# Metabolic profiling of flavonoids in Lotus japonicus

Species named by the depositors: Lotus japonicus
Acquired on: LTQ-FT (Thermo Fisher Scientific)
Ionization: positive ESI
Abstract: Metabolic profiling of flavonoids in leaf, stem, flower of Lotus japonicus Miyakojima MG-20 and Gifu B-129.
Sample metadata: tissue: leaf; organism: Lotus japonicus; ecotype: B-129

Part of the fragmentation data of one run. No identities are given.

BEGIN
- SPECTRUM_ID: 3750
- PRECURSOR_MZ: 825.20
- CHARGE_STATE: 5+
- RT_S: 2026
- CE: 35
[719.51,18.5]
[792.87,22.6]
[866.00,22.9]
[866.57,80.9]
[899.22,85.3]
[899.55,83.6]
[900.05,34.2]
[932.33,100.0]
[932.75,85.3]
[933.21,30.6]
[965.56,89.9]
[966.30,22.6]
[998.37,22.1]
[998.69,20.4]
END

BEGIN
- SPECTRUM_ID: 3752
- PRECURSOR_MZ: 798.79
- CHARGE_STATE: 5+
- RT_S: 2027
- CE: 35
[666.72,23.9]
[693.27,21.5]
[719.76,19.4]
[833.49,41.9]
[866.43,89.8]
[866.91,48.5]
[899.19,85.3]
[899.46,75.2]
[899.82,85.8]
[932.16,78.4]
[932.60,100.0]
[965.23,24.4]
[965.61,26.8]
[965.94,24.0]
END

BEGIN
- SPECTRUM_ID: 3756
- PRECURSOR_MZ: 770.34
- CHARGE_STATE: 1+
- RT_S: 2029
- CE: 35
[443.14,46.5]
[461.14,78.0]
[462.13,20.2]
[479.17,17.3]
[572.18,17.3]
[590.22,51.1]
[591.11,12.4]
[608.15,100.0]
[609.12,27.6]
[623.12,25.3]
[624.09,11.9]
[641.18,20.5]
[719.86,12.6]
[752.21,28.2]
END

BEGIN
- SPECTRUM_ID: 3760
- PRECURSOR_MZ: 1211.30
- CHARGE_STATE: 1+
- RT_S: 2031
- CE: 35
[471.04,12.8]
[617.09,100.0]
[618.02,11.7]
END

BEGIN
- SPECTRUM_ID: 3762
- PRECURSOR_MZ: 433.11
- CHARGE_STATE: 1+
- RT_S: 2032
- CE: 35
[286.99,100.0]
[288.00,12.4]
END

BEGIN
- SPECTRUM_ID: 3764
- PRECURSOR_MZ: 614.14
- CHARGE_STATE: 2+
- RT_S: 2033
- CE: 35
[467.99,54.1]
[468.46,30.6]
[468.96,12.3]
[540.98,100.0]
[541.44,58.7]
[541.90,19.4]
END

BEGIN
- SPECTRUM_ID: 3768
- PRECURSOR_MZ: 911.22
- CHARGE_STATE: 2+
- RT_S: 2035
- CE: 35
[287.01,100.0]
[288.01,16.8]
[432.96,67.2]
[433.94,15.7]
[594.83,27.7]
[614.01,13.7]
[1064.99,96.1]
[1065.89,60.2]
[1066.65,10.3]
[1067.14,13.0]
[1226.96,95.5]
[1227.95,53.2]
[1228.86,21.4]
[1229.17,11.6]
END

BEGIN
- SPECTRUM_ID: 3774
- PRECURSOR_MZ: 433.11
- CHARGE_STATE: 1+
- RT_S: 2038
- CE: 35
[286.95,100.0]
[287.99,14.9]
END

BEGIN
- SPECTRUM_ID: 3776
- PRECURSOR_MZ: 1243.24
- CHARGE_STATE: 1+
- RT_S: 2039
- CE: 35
[502.89,3.3]
[648.95,12.5]
[772.82,16.3]
[773.85,6.9]
[810.91,3.6]
[916.87,8.0]
[917.69,4.7]
[918.84,100.0]
[919.83,33.4]
[1078.74,4.5]
[1079.80,8.5]
[1080.75,54.9]
[1081.43,14.7]
[1081.77,26.8]
END

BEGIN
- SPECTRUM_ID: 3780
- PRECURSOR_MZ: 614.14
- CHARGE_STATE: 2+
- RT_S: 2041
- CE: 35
[468.04,46.7]
[468.49,21.5]
[468.97,6.5]
[540.99,100.0]
[541.44,40.6]
[541.93,11.9]
END

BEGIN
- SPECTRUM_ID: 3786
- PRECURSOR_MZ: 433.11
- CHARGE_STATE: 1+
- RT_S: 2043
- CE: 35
[286.99,100.0]
[287.99,13.6]
END

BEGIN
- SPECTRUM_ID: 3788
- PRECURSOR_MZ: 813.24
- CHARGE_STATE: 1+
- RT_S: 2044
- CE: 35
[287.04,57.4]
[432.95,55.8]
[437.87,40.9]
[439.87,19.0]
[680.22,19.5]
[680.80,24.9]
[681.13,14.7]
[736.32,12.2]
[736.69,18.2]
[737.31,100.0]
[737.76,32.8]
[788.69,12.8]
[788.94,11.3]
[802.77,43.6]
END

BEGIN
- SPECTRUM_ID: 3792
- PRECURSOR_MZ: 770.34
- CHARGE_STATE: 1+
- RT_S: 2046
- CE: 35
[443.18,52.7]
[461.18,56.5]
[462.22,15.9]
[572.09,14.7]
[572.26,12.3]
[590.13,37.2]
[591.12,13.1]
[608.15,100.0]
[609.09,26.0]
[623.02,16.3]
[641.12,17.7]
[742.95,20.7]
[752.17,29.4]
[753.14,12.7]
END

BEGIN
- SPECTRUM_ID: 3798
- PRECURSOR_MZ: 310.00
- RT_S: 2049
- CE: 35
[176.87,9.8]
[201.91,18.4]
[203.95,25.6]
[208.94,7.4]
[244.00,30.7]
[244.97,26.4]
[245.96,73.2]
[246.90,21.5]
[267.83,62.7]
[268.88,7.4]
[280.74,11.1]
[280.97,14.5]
[281.91,100.0]
[282.87,10.6]
END

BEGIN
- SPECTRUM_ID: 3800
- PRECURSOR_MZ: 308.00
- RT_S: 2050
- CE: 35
[174.88,9.8]
[179.95,5.8]
[201.91,39.7]
[207.99,8.5]
[208.96,12.8]
[237.83,3.6]
[237.99,4.2]
[243.98,100.0]
[244.99,29.9]
[245.90,5.5]
[265.83,62.3]
[266.75,7.5]
[279.92,83.8]
[280.92,12.5]
END

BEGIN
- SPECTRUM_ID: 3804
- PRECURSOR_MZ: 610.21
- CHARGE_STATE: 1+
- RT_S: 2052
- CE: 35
[195.03,19.1]
[279.08,10.2]
[365.17,11.8]
[368.08,12.2]
[397.16,96.7]
[398.13,26.9]
[436.13,12.2]
[448.18,100.0]
[449.11,27.0]
[574.77,17.7]
[577.16,20.5]
[578.23,10.1]
[592.33,8.5]
[592.78,12.1]
END

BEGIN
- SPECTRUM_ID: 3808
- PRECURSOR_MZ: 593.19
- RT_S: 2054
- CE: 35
[261.01,12.3]
[279.01,100.0]
[296.78,8.9]
[354.99,7.7]
[417.14,6.7]
[424.56,8.0]
[424.96,21.5]
[442.54,12.9]
[442.85,13.4]
[556.80,6.5]
[573.94,19.2]
[574.24,26.7]
[574.76,58.3]
[575.84,7.0]
END

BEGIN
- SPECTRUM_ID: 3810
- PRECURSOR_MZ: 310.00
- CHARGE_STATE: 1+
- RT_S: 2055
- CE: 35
[176.94,8.3]
[201.85,10.7]
[203.89,21.5]
[208.96,8.3]
[244.00,33.6]
[244.96,24.0]
[245.95,59.8]
[246.93,16.6]
[266.85,9.1]
[267.82,62.9]
[268.81,8.2]
[280.98,11.9]
[281.92,100.0]
[282.91,11.4]
END

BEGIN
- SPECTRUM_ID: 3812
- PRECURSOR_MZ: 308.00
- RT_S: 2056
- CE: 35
[174.83,10.7]
[179.97,6.6]
[201.91,33.5]
[202.87,3.8]
[208.04,10.5]
[209.05,11.3]
[237.88,3.0]
[243.99,84.9]
[244.93,25.5]
[265.83,62.5]
[266.90,8.1]
[279.92,100.0]
[280.91,10.7]
END

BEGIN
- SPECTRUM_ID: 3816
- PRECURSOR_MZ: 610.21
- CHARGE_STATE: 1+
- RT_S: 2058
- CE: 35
[195.02,13.8]
[236.05,8.3]
[365.18,14.6]
[368.07,11.6]
[397.15,100.0]
[398.18,26.0]
[436.05,15.1]
[448.14,99.1]
[448.98,24.4]
[449.17,25.0]
[574.79,14.1]
[577.19,24.5]
[578.20,10.7]
[592.62,11.7]
END

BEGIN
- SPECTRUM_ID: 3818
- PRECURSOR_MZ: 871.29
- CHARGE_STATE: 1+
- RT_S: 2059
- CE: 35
[286.96,82.5]
[432.88,100.0]
[722.94,6.3]
[736.16,4.7]
[821.94,8.6]
[826.33,4.0]
[829.25,6.8]
[830.40,4.4]
[852.30,7.7]
[852.72,6.8]
[853.28,8.4]
[853.73,4.6]
[853.96,5.6]
[854.28,5.4]
END

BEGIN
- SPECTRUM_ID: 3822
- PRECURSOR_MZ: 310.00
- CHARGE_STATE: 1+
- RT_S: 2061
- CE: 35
[176.94,7.0]
[201.90,8.6]
[203.86,18.0]
[208.03,6.7]
[209.00,6.9]
[243.99,23.4]
[244.96,17.4]
[245.91,56.9]
[246.95,12.8]
[266.72,7.1]
[267.83,55.8]
[280.99,10.7]
[281.91,100.0]
[282.91,9.9]
END

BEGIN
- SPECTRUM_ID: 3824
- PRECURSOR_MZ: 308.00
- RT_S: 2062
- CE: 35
[174.88,12.4]
[180.04,6.4]
[201.90,36.5]
[207.95,8.4]
[208.82,7.9]
[209.04,11.2]
[215.87,3.3]
[243.96,100.0]
[244.98,27.5]
[265.87,68.9]
[266.86,6.9]
[279.90,99.9]
[280.92,12.4]
[281.73,3.4]
END

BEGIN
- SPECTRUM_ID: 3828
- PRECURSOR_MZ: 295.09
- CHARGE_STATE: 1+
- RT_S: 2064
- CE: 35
[93.89,7.0]
[103.84,4.0]
[145.93,5.7]
[173.99,38.3]
[174.96,5.1]
[191.95,4.1]
[201.92,14.1]
[233.01,12.7]
[276.91,100.0]
[277.96,14.4]
END

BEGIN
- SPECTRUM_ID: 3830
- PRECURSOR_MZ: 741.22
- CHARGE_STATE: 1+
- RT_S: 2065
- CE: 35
[287.01,79.0]
[325.00,53.3]
[396.94,12.4]
[433.01,89.9]
[437.04,100.0]
[438.05,23.0]
[448.92,12.3]
[579.01,23.1]
[594.92,71.3]
[595.94,19.2]
[686.80,20.2]
[687.26,14.3]
[713.68,26.3]
[721.17,16.4]
END

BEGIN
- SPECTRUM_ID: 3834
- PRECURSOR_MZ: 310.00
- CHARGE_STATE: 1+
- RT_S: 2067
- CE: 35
[176.91,8.4]
[201.91,14.3]
[203.86,21.6]
[209.04,8.6]
[210.09,6.2]
[243.93,27.7]
[244.91,20.2]
[245.95,52.6]
[246.97,13.8]
[266.77,6.1]
[267.84,46.5]
[281.00,12.9]
[281.91,100.0]
[282.93,10.8]
END

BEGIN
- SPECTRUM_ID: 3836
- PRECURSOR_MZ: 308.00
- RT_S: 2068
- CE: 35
[174.92,10.0]
[179.95,5.5]
[201.92,30.7]
[208.00,9.5]
[208.92,10.7]
[215.98,3.1]
[244.00,85.2]
[245.00,23.1]
[265.90,66.4]
[266.89,6.5]
[279.92,100.0]
[280.91,12.5]
END

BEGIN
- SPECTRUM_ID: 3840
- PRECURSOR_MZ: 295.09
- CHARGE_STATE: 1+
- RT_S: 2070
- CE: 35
[93.96,7.0]
[103.81,4.4]
[145.91,6.3]
[174.00,34.9]
[174.95,5.5]
[191.91,3.3]
[192.08,3.8]
[201.91,17.1]
[232.99,13.0]
[276.93,100.0]
[277.96,12.7]
END

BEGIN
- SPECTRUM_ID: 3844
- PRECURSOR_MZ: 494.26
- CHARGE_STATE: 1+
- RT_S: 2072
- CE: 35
[193.06,8.1]
[211.04,18.5]
[229.05,22.4]
[423.09,5.7]
[440.98,9.2]
[458.92,100.0]
[476.74,19.1]
END

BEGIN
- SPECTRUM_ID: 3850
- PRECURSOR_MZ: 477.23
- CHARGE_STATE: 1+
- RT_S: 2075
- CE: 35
[210.83,20.5]
[211.05,34.7]
[229.03,81.7]
[390.93,22.7]
[397.06,10.1]
[415.08,8.6]
[423.00,13.9]
[423.19,11.2]
[433.02,8.7]
[440.68,23.4]
[441.02,33.4]
[458.15,18.7]
[458.91,100.0]
[467.96,9.0]
END

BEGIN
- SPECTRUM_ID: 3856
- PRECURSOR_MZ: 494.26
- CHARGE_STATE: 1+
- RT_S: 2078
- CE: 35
[193.10,7.5]
[211.01,18.9]
[229.01,26.5]
[423.06,7.4]
[441.07,10.6]
[458.87,100.0]
[476.75,21.6]
END

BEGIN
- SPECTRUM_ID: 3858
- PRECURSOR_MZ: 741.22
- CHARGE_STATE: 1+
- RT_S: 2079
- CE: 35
[287.01,100.0]
[288.07,3.6]
[328.99,9.2]
[415.00,5.3]
[432.88,89.0]
[433.88,7.5]
[578.89,13.4]
[594.91,55.8]
[595.89,5.6]
[682.67,3.4]
[713.98,3.0]
END

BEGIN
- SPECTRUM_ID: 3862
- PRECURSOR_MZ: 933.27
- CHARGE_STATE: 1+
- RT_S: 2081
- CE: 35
[287.00,100.0]
[338.79,4.0]
[338.99,4.1]
[432.92,91.6]
[594.74,3.1]
END

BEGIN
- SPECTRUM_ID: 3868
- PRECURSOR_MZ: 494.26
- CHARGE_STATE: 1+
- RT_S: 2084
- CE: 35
[193.09,9.7]
[211.02,19.3]
[229.00,24.4]
[423.09,7.0]
[440.95,9.2]
[458.95,100.0]
[476.72,21.7]
END

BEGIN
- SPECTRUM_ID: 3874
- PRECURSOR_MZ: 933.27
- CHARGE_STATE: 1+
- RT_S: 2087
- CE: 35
[286.99,84.3]
[338.78,6.1]
[339.04,5.1]
[432.94,100.0]
[608.95,5.5]
[833.62,3.7]
[866.84,4.8]
END

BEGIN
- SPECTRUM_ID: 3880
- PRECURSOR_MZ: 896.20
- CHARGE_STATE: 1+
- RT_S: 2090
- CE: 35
[283.88,4.3]
[286.95,100.0]
[287.92,6.6]
[302.00,23.7]
[432.87,79.6]
[433.88,4.8]
[463.87,50.2]
[748.07,5.9]
[829.48,4.0]
[848.91,3.8]
[862.08,6.7]
[862.45,5.9]
[866.80,4.6]
[867.22,3.7]
END

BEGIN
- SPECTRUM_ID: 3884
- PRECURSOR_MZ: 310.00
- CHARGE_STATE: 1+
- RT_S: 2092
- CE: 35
[176.88,9.3]
[201.87,13.3]
[203.89,22.1]
[209.02,6.0]
[239.99,5.2]
[243.91,34.0]
[244.89,17.1]
[245.96,52.8]
[246.94,12.4]
[266.81,7.6]
[267.81,60.9]
[280.93,11.2]
[281.90,100.0]
[282.94,10.6]
END

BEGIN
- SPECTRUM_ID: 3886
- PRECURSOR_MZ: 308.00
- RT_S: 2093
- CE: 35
[174.90,9.7]
[179.93,4.3]
[201.90,33.5]
[207.87,5.6]
[208.07,5.2]
[208.99,11.3]
[222.88,4.0]
[237.85,4.0]
[243.96,82.7]
[245.01,22.6]
[265.84,66.1]
[266.85,6.2]
[279.91,100.0]
[280.87,11.1]
END

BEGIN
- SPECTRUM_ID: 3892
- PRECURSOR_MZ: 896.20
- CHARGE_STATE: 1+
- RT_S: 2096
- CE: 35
[284.07,4.4]
[287.00,100.0]
[288.01,5.2]
[301.97,20.6]
[432.92,76.9]
[433.97,5.3]
[463.87,60.5]
[464.84,3.2]
[609.85,3.2]
[749.74,5.5]
[750.03,6.7]
[796.30,4.4]
[829.49,5.9]
END

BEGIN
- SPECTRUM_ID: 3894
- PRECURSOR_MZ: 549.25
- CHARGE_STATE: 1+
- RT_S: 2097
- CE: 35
[175.08,9.7]
[193.04,11.0]
[211.01,100.0]
[372.22,7.1]
[372.87,29.5]
[400.83,14.7]
[401.14,23.0]
[402.18,8.9]
[504.09,11.4]
[530.02,7.0]
[530.95,21.6]
[531.36,8.1]
[531.93,9.6]
[533.50,7.8]
END

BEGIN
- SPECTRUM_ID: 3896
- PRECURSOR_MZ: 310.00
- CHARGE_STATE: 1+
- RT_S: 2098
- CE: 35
[176.90,6.7]
[201.81,11.6]
[201.99,9.0]
[203.90,24.9]
[208.96,9.6]
[243.95,33.7]
[245.01,18.7]
[246.01,60.6]
[246.98,18.8]
[266.87,6.3]
[267.84,68.9]
[280.96,19.4]
[281.91,100.0]
[282.89,12.1]
END

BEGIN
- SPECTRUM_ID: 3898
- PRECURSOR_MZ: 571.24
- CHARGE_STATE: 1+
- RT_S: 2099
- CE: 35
[395.15,100.0]
[396.22,18.4]
[541.22,4.2]
END

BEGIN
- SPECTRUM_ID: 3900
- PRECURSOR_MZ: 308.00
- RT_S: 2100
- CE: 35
[174.87,11.9]
[201.91,35.4]
[207.86,7.0]
[208.89,9.4]
[209.08,8.9]
[216.00,4.1]
[237.94,3.7]
[244.00,100.0]
[245.00,22.7]
[245.96,5.0]
[265.87,55.7]
[266.86,7.1]
[279.90,84.4]
[280.91,12.9]
END

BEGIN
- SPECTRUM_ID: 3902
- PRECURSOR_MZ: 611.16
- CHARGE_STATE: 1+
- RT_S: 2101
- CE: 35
[195.01,16.6]
[287.08,52.6]
[368.11,14.3]
[397.22,93.4]
[398.18,33.3]
[435.03,13.7]
[436.03,17.1]
[448.13,100.0]
[448.94,25.2]
[449.17,25.3]
[574.47,10.1]
[574.77,14.7]
[577.19,23.0]
[578.13,10.7]
END

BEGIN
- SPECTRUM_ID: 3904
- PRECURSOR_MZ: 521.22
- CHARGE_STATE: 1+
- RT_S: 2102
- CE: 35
[158.92,3.4]
[214.97,3.3]
[257.03,3.6]
[292.99,100.0]
[327.05,10.0]
[484.95,3.5]
[503.12,96.2]
[504.07,4.3]
END

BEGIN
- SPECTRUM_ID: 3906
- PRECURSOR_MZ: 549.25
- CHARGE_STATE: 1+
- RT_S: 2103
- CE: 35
[175.04,7.9]
[193.08,10.3]
[211.01,100.0]
[328.09,5.1]
[371.00,5.0]
[372.28,9.4]
[372.79,13.2]
[401.11,20.6]
[402.18,6.1]
[499.49,4.8]
[504.02,12.7]
[530.05,5.1]
[531.19,5.0]
[534.00,4.9]
END

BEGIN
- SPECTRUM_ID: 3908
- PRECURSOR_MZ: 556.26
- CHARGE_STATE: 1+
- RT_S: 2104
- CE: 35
[482.66,3.2]
[503.04,3.1]
[521.00,100.0]
[538.83,16.5]
END

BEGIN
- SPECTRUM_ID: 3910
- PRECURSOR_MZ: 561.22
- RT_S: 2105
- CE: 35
[323.13,9.3]
[367.05,3.6]
[385.17,100.0]
[386.10,18.9]
[427.15,11.8]
[474.12,3.8]
[474.58,3.6]
[481.07,6.7]
[499.17,58.3]
[500.11,9.5]
[501.13,10.4]
[525.12,6.7]
[543.07,15.9]
[544.11,5.8]
END

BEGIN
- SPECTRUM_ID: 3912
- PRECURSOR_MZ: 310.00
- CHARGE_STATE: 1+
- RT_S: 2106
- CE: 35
[176.88,9.5]
[201.92,16.4]
[203.83,23.4]
[209.04,9.7]
[239.90,5.8]
[243.98,32.8]
[245.00,21.9]
[245.92,69.7]
[246.93,18.7]
[266.86,10.0]
[267.83,65.8]
[280.99,12.5]
[281.92,100.0]
[282.99,11.8]
END

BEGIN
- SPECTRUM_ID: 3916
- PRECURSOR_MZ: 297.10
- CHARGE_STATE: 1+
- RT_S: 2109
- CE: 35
[146.93,100.0]
[164.96,4.1]
[279.00,16.4]
END

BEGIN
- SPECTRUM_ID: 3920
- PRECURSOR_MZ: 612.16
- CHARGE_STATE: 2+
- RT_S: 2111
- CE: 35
[296.79,9.0]
[397.20,19.8]
[398.23,46.5]
[434.96,7.4]
[448.23,18.7]
[449.18,47.2]
[450.12,12.1]
[463.97,100.0]
[464.43,46.4]
[578.19,12.8]
[630.86,21.9]
[926.61,31.9]
[927.33,9.0]
[927.67,10.9]
END

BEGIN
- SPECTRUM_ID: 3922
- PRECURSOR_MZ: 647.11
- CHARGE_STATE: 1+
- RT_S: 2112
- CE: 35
[464.67,4.5]
[464.90,4.4]
[468.96,4.2]
[482.79,6.4]
[495.80,5.1]
[496.85,11.4]
[513.13,4.9]
[513.74,25.0]
[514.75,22.6]
[603.18,4.3]
[610.86,20.5]
[627.79,19.2]
[628.82,100.0]
[629.69,4.0]
END

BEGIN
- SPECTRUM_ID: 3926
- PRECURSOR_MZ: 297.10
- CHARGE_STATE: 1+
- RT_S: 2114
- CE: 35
[146.95,100.0]
[164.93,5.2]
[278.96,21.5]
END

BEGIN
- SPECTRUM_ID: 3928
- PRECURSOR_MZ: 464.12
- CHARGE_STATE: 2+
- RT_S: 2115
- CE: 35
[146.96,55.9]
[147.94,6.5]
[278.92,11.2]
[279.08,11.1]
[296.90,7.5]
[612.70,5.3]
[612.98,6.4]
[630.91,100.0]
[631.80,25.5]
[632.85,7.1]
[780.37,9.9]
[780.59,13.3]
[780.85,10.5]
[781.74,4.1]
END

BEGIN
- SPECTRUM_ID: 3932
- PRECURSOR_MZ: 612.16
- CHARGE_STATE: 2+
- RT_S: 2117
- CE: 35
[296.74,6.3]
[397.14,9.9]
[398.14,29.9]
[399.22,5.4]
[448.15,9.8]
[449.10,23.0]
[450.11,5.5]
[464.05,100.0]
[465.01,7.0]
[578.22,6.6]
[630.91,28.7]
[632.07,6.4]
[926.57,38.0]
[927.64,10.7]
END

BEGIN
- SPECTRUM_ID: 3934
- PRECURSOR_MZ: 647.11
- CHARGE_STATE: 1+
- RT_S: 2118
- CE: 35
[350.97,4.7]
[464.88,6.4]
[482.92,5.5]
[495.91,4.4]
[496.82,9.1]
[513.80,24.8]
[514.87,20.0]
[603.18,15.0]
[604.19,5.0]
[610.78,25.6]
[627.15,5.3]
[627.81,16.7]
[628.82,100.0]
[629.81,8.2]
END

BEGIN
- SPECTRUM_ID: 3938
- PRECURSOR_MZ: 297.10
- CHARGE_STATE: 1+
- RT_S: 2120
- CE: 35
[146.92,100.0]
[164.99,5.0]
[279.01,21.6]
END

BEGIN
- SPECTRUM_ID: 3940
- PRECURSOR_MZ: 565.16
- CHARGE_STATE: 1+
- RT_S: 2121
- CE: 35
[287.01,11.0]
[418.95,5.5]
[432.95,100.0]
[433.90,7.9]
END

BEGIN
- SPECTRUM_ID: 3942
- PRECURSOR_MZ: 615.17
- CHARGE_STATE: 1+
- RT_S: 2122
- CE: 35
[318.96,100.0]
[450.92,3.4]
[464.63,3.7]
[465.00,6.4]
[465.35,5.1]
[465.89,5.1]
[466.12,5.6]
[482.98,8.8]
[569.14,6.2]
[570.12,3.3]
[596.99,13.4]
END

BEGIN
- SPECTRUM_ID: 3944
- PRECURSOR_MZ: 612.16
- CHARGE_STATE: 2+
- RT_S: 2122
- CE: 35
[397.15,18.2]
[398.18,33.0]
[399.08,7.3]
[448.06,16.4]
[449.09,45.0]
[450.03,7.2]
[464.06,100.0]
[578.24,13.1]
[630.91,51.2]
[632.09,8.1]
[926.10,10.4]
[926.69,35.6]
[927.48,10.3]
[927.75,10.9]
END

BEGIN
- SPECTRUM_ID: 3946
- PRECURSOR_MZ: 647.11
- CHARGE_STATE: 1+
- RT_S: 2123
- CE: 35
[350.83,12.9]
[464.84,8.0]
[482.91,9.0]
[496.86,18.0]
[497.87,6.0]
[513.79,22.4]
[514.81,26.8]
[603.15,16.1]
[604.14,6.3]
[610.78,26.4]
[611.79,7.3]
[628.00,15.0]
[628.82,100.0]
[629.71,16.2]
END

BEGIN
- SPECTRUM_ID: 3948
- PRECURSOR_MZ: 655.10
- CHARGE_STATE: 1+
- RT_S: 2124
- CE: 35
[358.82,10.6]
[359.03,10.6]
[472.76,7.4]
[472.99,7.4]
[476.82,7.0]
[478.86,4.4]
[486.91,5.0]
[490.80,7.2]
[504.86,22.0]
[522.77,6.8]
[618.82,46.8]
[619.82,7.2]
[636.77,100.0]
[637.78,10.0]
END

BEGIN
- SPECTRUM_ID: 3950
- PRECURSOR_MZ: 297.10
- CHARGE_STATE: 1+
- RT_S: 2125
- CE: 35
[146.95,100.0]
[164.99,4.1]
[279.00,18.4]
END

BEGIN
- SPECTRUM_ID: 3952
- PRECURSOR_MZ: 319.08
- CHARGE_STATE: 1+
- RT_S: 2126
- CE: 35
[154.99,5.9]
[168.96,29.9]
[169.95,3.7]
[172.88,100.0]
[173.90,6.0]
[186.90,14.9]
[273.01,5.1]
[300.97,66.5]
[301.96,14.6]
END

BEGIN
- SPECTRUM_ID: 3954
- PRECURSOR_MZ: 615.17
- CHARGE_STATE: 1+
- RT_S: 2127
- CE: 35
[319.01,100.0]
[465.04,3.6]
[465.41,3.4]
[466.01,3.8]
[483.05,9.8]
[484.12,4.0]
[553.05,3.3]
[569.18,9.6]
[570.14,3.6]
[597.05,16.3]
[598.11,3.7]
END

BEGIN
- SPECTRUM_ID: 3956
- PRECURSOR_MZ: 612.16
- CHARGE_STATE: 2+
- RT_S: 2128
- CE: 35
[397.15,12.6]
[397.35,12.1]
[398.16,23.9]
[437.12,6.0]
[448.18,15.0]
[449.07,35.6]
[464.00,100.0]
[464.46,44.8]
[575.91,9.9]
[578.31,12.3]
[630.95,40.1]
[631.87,9.0]
[926.37,10.7]
[926.71,17.6]
END

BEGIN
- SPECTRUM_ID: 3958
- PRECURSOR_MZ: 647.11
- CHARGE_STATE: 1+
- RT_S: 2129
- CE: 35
[351.00,15.0]
[464.79,7.7]
[482.88,9.3]
[496.78,22.8]
[513.73,19.8]
[514.03,19.7]
[514.85,22.5]
[599.09,8.3]
[603.07,9.9]
[610.81,37.5]
[627.14,8.1]
[627.98,17.1]
[628.86,100.0]
[629.84,14.8]
END

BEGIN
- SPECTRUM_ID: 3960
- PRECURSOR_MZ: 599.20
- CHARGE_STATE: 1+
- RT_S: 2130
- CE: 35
[460.96,21.6]
[466.92,3.7]
[478.91,9.2]
[484.98,6.2]
[514.87,3.9]
[527.01,12.7]
[544.94,9.7]
[562.99,100.0]
[564.04,9.4]
[580.95,72.6]
[581.91,6.1]
END

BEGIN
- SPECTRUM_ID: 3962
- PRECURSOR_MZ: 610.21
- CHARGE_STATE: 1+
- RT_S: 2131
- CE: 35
[195.03,11.5]
[235.92,6.6]
[236.08,7.6]
[362.98,6.1]
[365.12,9.8]
[368.13,8.8]
[397.14,74.3]
[398.14,20.4]
[436.02,14.0]
[448.10,100.0]
[449.08,25.0]
[574.85,28.3]
[577.22,16.1]
[578.28,6.7]
END

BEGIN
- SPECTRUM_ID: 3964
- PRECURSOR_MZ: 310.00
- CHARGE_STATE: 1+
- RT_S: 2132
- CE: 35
[201.93,18.2]
[203.89,24.6]
[208.00,11.4]
[209.03,11.5]
[243.95,36.7]
[245.00,26.0]
[245.93,69.9]
[246.95,22.9]
[266.82,9.3]
[267.83,79.4]
[279.02,15.5]
[280.89,13.9]
[281.82,100.0]
[282.91,14.6]
END

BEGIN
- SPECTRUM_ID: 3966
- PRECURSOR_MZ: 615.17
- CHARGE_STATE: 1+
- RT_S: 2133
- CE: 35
[318.99,100.0]
[320.03,6.5]
[465.05,8.0]
[466.08,4.7]
[466.91,4.9]
[483.09,81.0]
[484.04,15.6]
[553.09,15.6]
[554.13,7.6]
[569.10,46.7]
[570.03,15.2]
[597.05,44.3]
[598.04,16.8]
[598.98,8.8]
END

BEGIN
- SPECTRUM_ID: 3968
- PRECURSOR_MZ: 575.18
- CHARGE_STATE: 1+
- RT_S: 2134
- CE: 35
[212.88,12.0]
[230.95,8.3]
[317.00,3.5]
[327.00,4.4]
[344.99,100.0]
[345.99,4.1]
[362.92,84.9]
[547.76,3.1]
[556.65,6.5]
[556.98,3.7]
END

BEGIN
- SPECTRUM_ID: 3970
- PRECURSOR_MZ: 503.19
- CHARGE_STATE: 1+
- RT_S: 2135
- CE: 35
[160.86,8.1]
[174.98,5.8]
[216.99,4.3]
[279.14,3.3]
[291.09,5.5]
[311.09,38.7]
[323.08,100.0]
[324.09,5.2]
[340.96,21.0]
[484.86,6.3]
[485.12,4.7]
END

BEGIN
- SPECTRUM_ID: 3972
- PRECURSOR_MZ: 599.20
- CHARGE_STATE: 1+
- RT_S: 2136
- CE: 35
[461.03,21.7]
[467.09,4.9]
[478.94,11.5]
[484.94,3.4]
[514.89,4.0]
[526.97,6.8]
[544.99,8.4]
[562.98,100.0]
[563.96,5.1]
[580.96,77.9]
[582.02,5.6]
END

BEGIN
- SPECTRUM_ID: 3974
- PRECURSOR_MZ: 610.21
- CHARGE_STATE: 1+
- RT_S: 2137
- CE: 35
[195.06,16.0]
[362.96,14.6]
[365.14,9.1]
[397.18,88.5]
[398.01,22.7]
[398.22,19.9]
[436.07,15.3]
[442.82,11.2]
[448.17,100.0]
[449.13,25.2]
[574.82,98.6]
[575.67,22.1]
[577.07,15.7]
[577.31,19.2]
END

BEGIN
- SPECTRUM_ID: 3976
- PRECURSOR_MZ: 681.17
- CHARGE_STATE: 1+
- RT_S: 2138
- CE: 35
[287.04,100.0]
[288.00,14.1]
[432.95,73.3]
[433.98,14.2]
[534.96,12.4]
[536.03,3.8]
END

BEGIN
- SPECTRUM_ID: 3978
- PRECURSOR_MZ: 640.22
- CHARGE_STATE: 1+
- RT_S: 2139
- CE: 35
[230.82,5.6]
[231.02,5.2]
[344.95,12.2]
[362.90,59.4]
[363.86,4.7]
[436.91,4.8]
[437.08,3.7]
[454.95,6.4]
[472.55,5.4]
[472.78,7.6]
[473.02,6.8]
[604.78,100.0]
[605.63,27.8]
[605.93,22.7]
END

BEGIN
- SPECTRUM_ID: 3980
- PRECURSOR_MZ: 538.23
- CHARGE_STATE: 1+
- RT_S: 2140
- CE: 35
[192.98,4.2]
[311.06,29.4]
[323.09,26.6]
[324.09,6.0]
[329.00,5.0]
[340.99,35.4]
[341.99,4.8]
[358.83,28.1]
[359.94,3.7]
[360.18,3.6]
[502.86,100.0]
[503.60,9.3]
[503.90,11.0]
[520.90,3.7]
END

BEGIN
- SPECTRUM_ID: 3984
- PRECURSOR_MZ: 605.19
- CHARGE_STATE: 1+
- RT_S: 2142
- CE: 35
[213.01,10.9]
[230.92,6.8]
[316.99,3.9]
[345.05,78.2]
[362.91,100.0]
[558.94,12.7]
[559.96,3.3]
[586.68,4.4]
END

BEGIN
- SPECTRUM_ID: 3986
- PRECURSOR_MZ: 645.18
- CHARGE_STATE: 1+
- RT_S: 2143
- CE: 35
[318.96,11.9]
[348.95,13.0]
[494.83,8.6]
[495.03,14.0]
[513.10,99.1]
[514.08,21.3]
[555.01,6.3]
[583.18,29.0]
[584.13,7.4]
[599.08,100.0]
[599.91,16.5]
[600.17,19.3]
[627.08,64.9]
[628.06,21.0]
END

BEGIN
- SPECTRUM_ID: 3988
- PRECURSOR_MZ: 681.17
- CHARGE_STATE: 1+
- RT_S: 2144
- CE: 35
[287.00,100.0]
[288.01,13.1]
[432.95,78.5]
[433.88,12.9]
[534.92,13.6]
END

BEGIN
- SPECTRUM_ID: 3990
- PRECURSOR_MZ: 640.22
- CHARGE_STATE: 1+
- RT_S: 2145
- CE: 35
[212.87,4.2]
[231.01,8.4]
[279.06,4.7]
[345.05,16.1]
[346.05,3.6]
[362.96,51.0]
[363.83,5.1]
[364.03,6.3]
[436.92,4.0]
[437.11,3.9]
[454.91,8.0]
[472.81,8.8]
[604.80,100.0]
[605.77,24.6]
END

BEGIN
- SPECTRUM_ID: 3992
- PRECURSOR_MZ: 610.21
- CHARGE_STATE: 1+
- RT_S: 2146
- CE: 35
[195.00,21.9]
[236.09,10.7]
[365.07,12.8]
[368.13,12.4]
[397.18,100.0]
[398.18,28.3]
[399.17,5.4]
[436.10,15.2]
[448.12,97.8]
[449.06,25.3]
[574.80,32.0]
[575.77,10.5]
[577.19,23.8]
[578.27,10.8]
END

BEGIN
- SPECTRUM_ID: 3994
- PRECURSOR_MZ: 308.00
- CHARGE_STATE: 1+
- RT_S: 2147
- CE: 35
[174.91,12.7]
[179.95,4.2]
[201.90,34.3]
[202.85,3.5]
[208.00,10.6]
[209.03,14.2]
[243.92,84.7]
[245.00,27.6]
[245.98,4.2]
[265.84,71.2]
[266.81,9.3]
[279.91,100.0]
[280.96,10.9]
[286.90,3.9]
END

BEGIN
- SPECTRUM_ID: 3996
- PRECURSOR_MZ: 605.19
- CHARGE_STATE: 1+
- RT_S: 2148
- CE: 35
[212.95,10.9]
[230.94,5.6]
[316.87,4.5]
[344.99,91.4]
[362.88,100.0]
[395.05,6.7]
[395.26,4.3]
[530.85,3.1]
[559.01,4.5]
[586.65,3.7]
[587.03,3.5]
END

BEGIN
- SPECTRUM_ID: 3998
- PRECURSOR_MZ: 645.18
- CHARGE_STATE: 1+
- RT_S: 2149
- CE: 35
[318.96,11.5]
[348.74,5.4]
[348.99,14.3]
[495.06,7.4]
[513.09,100.0]
[514.09,34.2]
[555.14,5.9]
[565.21,4.3]
[583.13,23.4]
[584.12,8.5]
[599.04,68.4]
[600.10,22.4]
[627.02,83.3]
[628.04,20.5]
END

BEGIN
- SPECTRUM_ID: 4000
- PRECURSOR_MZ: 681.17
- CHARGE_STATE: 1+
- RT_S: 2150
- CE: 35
[287.01,100.0]
[288.08,13.7]
[432.92,86.3]
[433.91,13.4]
[517.02,4.6]
[534.95,20.8]
[536.04,4.8]
[662.99,3.3]
END

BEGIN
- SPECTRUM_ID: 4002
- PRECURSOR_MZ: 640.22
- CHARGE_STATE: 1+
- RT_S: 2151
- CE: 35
[230.96,6.4]
[260.99,19.8]
[279.01,47.6]
[344.97,10.8]
[362.96,58.5]
[363.99,6.6]
[454.90,8.0]
[472.79,6.7]
[586.74,7.1]
[604.57,100.0]
[604.84,98.0]
[605.66,21.7]
[622.57,17.1]
[622.88,15.3]
END

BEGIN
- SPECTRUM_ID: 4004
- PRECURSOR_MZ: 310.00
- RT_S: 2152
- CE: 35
[176.90,8.9]
[201.92,8.4]
[203.96,19.1]
[208.98,6.2]
[244.00,24.9]
[245.03,20.6]
[246.00,59.6]
[246.95,20.5]
[266.80,5.8]
[267.86,63.4]
[268.90,6.4]
[280.94,11.3]
[281.90,100.0]
[282.95,11.6]
END

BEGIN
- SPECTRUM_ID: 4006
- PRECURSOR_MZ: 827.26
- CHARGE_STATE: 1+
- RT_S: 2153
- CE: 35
[287.00,100.0]
[432.94,83.0]
[780.94,3.4]
[791.33,3.3]
[792.40,4.5]
[807.91,3.1]
[808.80,8.8]
[809.16,11.1]
END

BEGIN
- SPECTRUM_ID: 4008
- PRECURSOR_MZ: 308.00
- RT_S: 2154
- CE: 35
[174.82,10.4]
[179.95,4.8]
[201.87,38.4]
[207.99,8.2]
[208.97,10.8]
[237.79,5.0]
[243.96,100.0]
[245.00,24.3]
[245.99,3.8]
[265.87,58.2]
[266.82,8.3]
[279.90,99.1]
[280.87,14.0]
END
